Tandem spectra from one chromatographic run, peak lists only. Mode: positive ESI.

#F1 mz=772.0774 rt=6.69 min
146.982 2
184.073 59
185.076 5
504.346 2
577.519 4
578.524 2
599.501 10
600.505 7
723.494 14
724.499 11
760.585 100
761.588 87
762.592 8
772.076 21

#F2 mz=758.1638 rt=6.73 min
86.098 1
124.999 3
184.073 100
185.076 11
739.612 1
740.615 4
756.199 1

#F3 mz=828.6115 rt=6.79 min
184.073 13
769.516 1
770.599 13
825.953 1
828.613 100

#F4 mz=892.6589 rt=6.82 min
184.073 9
526.334 5
568.574 3
608.315 1
751.516 4
787.600 2
794.618 2
810.593 24
832.565 3
832.600 5
834.597 100
857.737 1
874.669 25
892.646 63

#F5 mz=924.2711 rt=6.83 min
267.007 2
281.050 6
341.020 6
355.070 20
371.100 21
429.087 19
445.116 12
503.115 3
519.137 3
809.693 2
811.620 2
889.211 6
889.253 7
924.271 100

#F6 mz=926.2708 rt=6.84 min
355.067 13
356.080 6
357.064 7
371.102 11
372.098 8
373.094 8
429.086 9
431.092 10
445.119 6
446.126 6
810.589 13
811.603 27
891.223 9
926.273 100

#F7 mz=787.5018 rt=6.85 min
86.098 4
125.000 10
184.072 100
184.856 4
184.961 6
185.075 39
524.371 4
525.374 6
604.538 3
785.095 24

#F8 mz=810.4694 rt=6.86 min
86.097 4
124.999 9
184.072 100
184.856 4
184.960 6
185.070 3
185.167 4
506.360 3
524.370 9
526.329 4
808.019 22

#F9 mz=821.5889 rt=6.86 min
184.072 100
185.076 11
649.514 6
773.509 8
809.584 4
810.601 60
811.608 6

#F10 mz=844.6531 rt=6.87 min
184.073 11
786.601 100
844.644 30

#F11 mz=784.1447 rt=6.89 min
125.000 3
184.073 100
185.077 7

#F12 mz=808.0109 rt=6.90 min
86.098 1
146.981 6
184.074 37
185.075 4
465.240 2
603.535 16
625.516 70
749.509 100
786.598 71
787.605 79
788.606 22
805.997 1
806.038 1

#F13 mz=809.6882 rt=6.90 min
125.000 3
146.982 2
184.074 100
604.538 4
625.518 3
626.519 17
749.508 3
750.513 25
786.598 9
787.603 2
791.641 6
807.066 4

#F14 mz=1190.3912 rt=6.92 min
184.073 5
625.516 4
749.508 6
774.576 1
774.609 1
786.598 73
787.596 8
808.582 100
809.582 11
1190.386 28

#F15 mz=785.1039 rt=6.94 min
124.999 3
184.073 100
185.076 12
186.078 2
603.538 2
760.580 5
761.581 3
766.645 2
782.109 1
782.539 1
782.575 5
783.161 1
783.567 2
783.603 1

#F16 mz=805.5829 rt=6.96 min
184.073 25
185.077 6
502.331 6
506.356 5
603.528 3
622.537 7
718.571 3
746.496 4
746.529 16
747.608 13
765.473 2
786.601 3
797.593 2
805.575 100

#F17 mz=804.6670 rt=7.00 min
184.074 21
185.075 2
413.266 1
621.482 1
744.591 1
745.508 3
745.588 2
746.602 100
774.604 4
775.619 1
790.546 1
796.585 5
804.658 86

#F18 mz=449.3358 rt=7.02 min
59.063 44
407.382 31
449.336 100

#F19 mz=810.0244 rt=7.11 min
125.001 2
184.073 100
185.078 2
601.513 2
626.512 2
651.525 2
725.513 4
750.523 2
775.538 3
782.616 3
784.582 31
785.585 17
786.598 2
807.052 2

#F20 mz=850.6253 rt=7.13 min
184.073 13
185.076 1
762.609 6
763.599 43
768.591 2
782.633 1
784.587 2
785.580 1
790.509 2
791.495 6
834.612 1
835.619 1
847.941 1
850.634 100

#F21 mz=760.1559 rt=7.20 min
86.098 1
125.000 4
184.073 100
185.076 15
741.626 2
742.632 5
758.217 3

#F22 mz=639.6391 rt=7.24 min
88.113 30
264.266 5
336.189 2
454.122 2
510.177 3
516.501 2
534.522 26
552.535 7
566.250 2
621.598 2
622.305 14
622.363 1
622.424 2
639.641 100

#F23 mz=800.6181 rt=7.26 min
184.073 14
185.076 1
186.077 1
196.074 1
627.537 1
628.535 1
638.610 1
751.536 1
752.534 1
757.519 1
788.615 7
789.617 11
790.622 6
800.625 100

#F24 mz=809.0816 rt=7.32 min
184.073 39
579.527 4
580.528 14
624.569 12
624.592 5
625.573 66
626.571 14
721.552 8
748.558 18
749.565 100
750.566 34
785.658 16
789.615 4
809.088 4

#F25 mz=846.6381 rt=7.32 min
184.074 15
788.617 100
846.648 68

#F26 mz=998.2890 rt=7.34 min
281.051 5
341.019 4
355.070 13
371.101 16
429.092 9
445.120 10
503.111 5
519.138 2
579.543 4
720.540 3
720.565 3
963.251 11
981.616 1
998.290 100

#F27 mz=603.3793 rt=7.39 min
271.207 30
279.114 8
335.170 8
585.576 44
603.378 100

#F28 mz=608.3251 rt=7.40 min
243.211 2
261.223 4
279.115 2
280.120 5
281.119 4
311.259 2
313.274 18
335.258 7
336.181 3
337.184 3
337.276 3
573.488 63
591.497 14
608.325 100

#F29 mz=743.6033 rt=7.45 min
184.073 7
262.255 5
469.358 6
552.507 7
580.535 5
584.576 30
602.513 6
602.586 100
682.532 5
700.494 10
708.511 10
708.584 12
725.589 5
725.609 9

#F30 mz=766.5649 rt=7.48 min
184.072 3
308.346 1
361.276 10
378.269 1
406.305 4
406.318 1
579.533 2
580.527 2
581.540 11
625.499 1
625.539 7
707.484 1
749.525 1
766.561 100

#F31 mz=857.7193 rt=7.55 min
184.074 15
797.648 1
799.671 100
857.718 39

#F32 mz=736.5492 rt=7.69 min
74.098 7
209.108 2
369.334 4
369.353 14
431.280 4
439.290 3
439.347 3
491.392 4
575.529 2
701.601 7
736.551 100

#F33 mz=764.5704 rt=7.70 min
101.103 1
102.128 7
184.074 2
253.242 1
439.196 1
495.272 5
551.324 3
551.336 4
579.534 34
607.392 11
663.455 20
764.566 100

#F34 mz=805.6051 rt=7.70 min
143.149 14
184.073 21
185.078 11
336.319 14
385.273 100
386.276 85
420.323 43
421.333 72
495.353 10
643.613 14
664.577 71
746.466 22
787.586 9
787.670 51

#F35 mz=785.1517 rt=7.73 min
123.087 5
184.072 100
185.074 13
726.509 4

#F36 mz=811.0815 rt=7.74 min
184.072 8
626.590 11
627.591 56
628.590 8
750.576 10
751.583 100
752.583 15
776.592 3
787.668 7

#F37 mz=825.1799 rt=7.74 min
184.073 100
185.077 9
766.548 7
776.595 3
813.682 17
814.693 18
825.175 6

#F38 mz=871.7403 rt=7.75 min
184.073 15
813.686 100
871.737 21

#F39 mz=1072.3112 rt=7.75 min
281.054 3
341.015 3
355.069 12
371.100 12
429.088 8
445.123 10
503.110 3
503.133 1
519.132 2
577.129 1
664.436 1
667.193 1
1037.273 7
1072.312 100

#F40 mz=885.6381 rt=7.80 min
184.073 7
556.342 2
766.548 2
809.656 1
813.684 1
826.551 1
826.662 6
827.672 94
835.672 1
885.636 100

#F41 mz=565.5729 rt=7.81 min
222.009 1
281.294 7
282.279 19
299.304 10
309.322 8
310.313 25
327.333 10
547.537 1
565.567 100

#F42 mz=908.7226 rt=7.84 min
184.073 6
266.999 1
281.054 2
341.020 1
355.069 4
356.072 3
371.101 5
372.106 4
429.091 2
445.122 4
446.119 2
519.141 1
850.670 100
908.718 29

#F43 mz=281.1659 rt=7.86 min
65.040 1
93.033 2
94.039 1
95.038 1
121.028 5
122.032 5
123.033 3
149.023 56
150.026 79
151.028 100
205.086 5
206.090 9
207.091 19
281.165 28

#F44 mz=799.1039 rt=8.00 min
149.019 27
167.030 7
184.072 82
280.151 6
391.270 49
391.293 100
392.274 7
392.293 53
658.572 18
739.522 10
739.557 49
740.571 50
764.536 20
799.113 39

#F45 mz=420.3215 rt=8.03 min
113.054 5
149.019 10
162.941 19
222.025 15
309.065 12
312.997 9
325.036 11
325.053 31
343.241 9
385.337 32
403.147 3
411.819 5
420.324 100

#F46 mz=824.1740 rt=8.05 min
640.597 28
641.599 46
683.592 3
764.593 48
765.596 100

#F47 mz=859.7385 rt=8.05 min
184.073 17
265.136 1
617.529 2
758.551 6
758.574 1
772.591 1
786.620 1
799.454 4
799.512 2
799.619 2
801.681 100
833.633 1
842.716 1

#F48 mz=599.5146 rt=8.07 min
59.062 11
121.107 1
231.094 14
313.266 3
313.277 2
321.235 2
325.285 2
326.274 2
326.302 2
413.257 3
564.493 7
564.513 17
581.523 2
599.512 100

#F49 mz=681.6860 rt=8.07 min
88.113 3
440.205 4
495.243 1
495.266 4
496.270 11
551.331 3
552.334 12
576.570 3
607.378 2
608.396 24
663.454 1
664.456 100
681.686 13

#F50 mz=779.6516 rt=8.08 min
184.078 15
221.045 20
474.340 23
580.531 33
617.523 32
717.508 18
719.441 16
719.493 40
719.521 45
719.553 18
743.461 26
744.620 100
762.495 34
762.609 14

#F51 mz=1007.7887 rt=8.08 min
413.265 64
616.564 2
617.512 100
1007.789 78

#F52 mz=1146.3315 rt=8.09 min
266.998 1
281.052 3
297.083 1
341.018 3
355.071 13
371.102 13
429.090 12
445.121 11
503.108 4
519.143 2
577.128 1
1095.260 1
1111.296 15
1146.331 100

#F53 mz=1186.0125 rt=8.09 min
564.466 2
591.494 35
617.514 100
643.522 1
643.546 3
644.530 8
645.528 6
837.633 2
1125.713 2
1186.018 58

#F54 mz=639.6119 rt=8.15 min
337.274 2
338.280 2
339.291 18
340.294 21
341.307 2
342.309 2
603.534 2
604.540 100
622.550 6

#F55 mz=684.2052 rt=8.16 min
207.037 2
221.082 4
266.999 2
281.050 3
341.019 12
355.068 8
400.984 1
415.035 1
429.092 21
616.195 1
643.297 2
643.328 1
649.542 1
684.203 100

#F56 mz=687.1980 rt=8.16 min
149.023 28
150.030 7
167.033 7
205.085 7
279.161 32
280.164 19
342.022 10
343.015 7
369.353 13
391.284 49
392.287 86
430.089 7
432.083 17
687.203 100

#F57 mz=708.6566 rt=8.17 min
88.112 46
429.229 4
429.255 3
430.241 11
430.256 3
495.271 6
593.508 5
602.579 3
603.590 6
621.595 9
663.455 5
673.559 3
691.471 6
708.646 100

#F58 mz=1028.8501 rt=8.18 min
149.024 7
167.032 2
261.146 2
279.162 4
337.262 2
339.292 8
341.297 2
391.284 72
408.321 2
603.536 100
621.534 4
621.565 3
638.574 73
1011.749 4

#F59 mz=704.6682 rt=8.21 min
59.064 66
184.072 100
185.079 37
273.199 15
336.229 11
369.342 23
369.356 56
370.362 53
628.577 15
686.574 8
687.579 32

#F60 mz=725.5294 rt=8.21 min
104.078 3
166.096 3
335.135 3
452.345 5
608.402 10
643.515 69
643.541 56
665.501 24
666.479 28
725.536 100

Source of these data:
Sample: run type: pooled QC
Data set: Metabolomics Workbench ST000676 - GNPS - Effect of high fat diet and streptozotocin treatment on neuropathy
